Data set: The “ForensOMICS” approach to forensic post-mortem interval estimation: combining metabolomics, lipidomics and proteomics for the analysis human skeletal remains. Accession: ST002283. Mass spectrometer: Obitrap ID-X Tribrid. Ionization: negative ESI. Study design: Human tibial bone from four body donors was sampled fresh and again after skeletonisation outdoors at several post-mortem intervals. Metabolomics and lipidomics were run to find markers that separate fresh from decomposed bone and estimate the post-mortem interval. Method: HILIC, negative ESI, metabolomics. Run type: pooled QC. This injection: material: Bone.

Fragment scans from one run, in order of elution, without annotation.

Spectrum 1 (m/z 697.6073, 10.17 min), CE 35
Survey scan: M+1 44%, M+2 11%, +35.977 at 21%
173.406=100; 490.515=7; 284.660=6; 90.771=6; 469.588=6; 353.099=6; 163.769=5; 288.632=5; 88.367=5

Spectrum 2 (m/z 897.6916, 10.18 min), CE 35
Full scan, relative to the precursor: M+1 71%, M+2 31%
851.575=100; 284.907=23; 211.752=23; 285.294=23; 499.143=22; 334.267=22; 154.018=19; 204.255=19; 108.894=19; 146.941=18; 122.036=17; 126.072=15; 94.114=11

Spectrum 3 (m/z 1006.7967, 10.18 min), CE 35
471.381=100; 375.869=99; 232.274=92; 220.127=90; 437.229=85; 122.044=84; 192.778=79; 182.867=78; 131.114=70; 117.143=61; 122.039=59

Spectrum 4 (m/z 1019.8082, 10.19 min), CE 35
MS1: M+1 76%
610.645=100; 654.430=98; 886.533=98; 673.863=95; 232.109=95; 636.405=91; 541.401=89; 299.954=88; 172.103=85; 217.816=84; 114.939=56

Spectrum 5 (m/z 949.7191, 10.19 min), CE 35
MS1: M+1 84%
643.848=100; 259.736=88; 142.075=84; 225.762=82; 119.093=57

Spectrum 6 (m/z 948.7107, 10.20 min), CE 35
682.605=100; 645.553=98; 927.162=93; 555.154=92; 454.973=91; 613.719=88; 203.161=87; 690.791=87; 221.160=79; 158.010=77; 208.902=73; 152.964=65; 132.083=65; 146.914=63; 117.131=59; 101.883=50

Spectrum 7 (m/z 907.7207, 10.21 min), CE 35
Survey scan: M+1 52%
820.587=100; 590.694=67; 122.109=62; 301.716=53; 182.900=52; 190.139=46; 118.916=40

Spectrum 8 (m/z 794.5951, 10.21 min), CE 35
158.974=100; 726.374=55; 100.933=51; 115.920=51; 447.240=47; 468.673=47; 324.850=46; 699.611=46; 362.053=46; 648.305=45; 368.667=45; 544.081=44; 728.756=43; 658.542=43; 630.302=42; 262.897=41; 535.279=39; 226.132=38; 252.772=37; 186.237=36; 141.949=34; 163.177=34

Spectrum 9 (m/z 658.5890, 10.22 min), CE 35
480.295=100; 612.391=64; 375.237=16; 462.285=14

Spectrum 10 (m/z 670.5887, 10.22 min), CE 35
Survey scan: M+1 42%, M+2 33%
670.590=100; 624.618=51; 117.892=38; 469.374=37; 488.163=33; 398.169=32; 456.755=31; 282.046=30

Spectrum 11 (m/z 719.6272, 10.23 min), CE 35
673.565=100; 627.523=84; 655.555=19; 673.362=16; 519.128=14; 613.161=12; 455.941=12; 590.806=11; 513.411=11; 366.385=11; 373.361=10; 119.874=9

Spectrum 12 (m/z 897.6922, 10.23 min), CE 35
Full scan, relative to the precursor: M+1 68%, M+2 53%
851.573=100; 761.520=29; 857.761=26; 431.261=23; 188.802=22; 156.872=21; 195.954=21; 179.117=20; 168.850=19; 122.055=19; 114.872=18
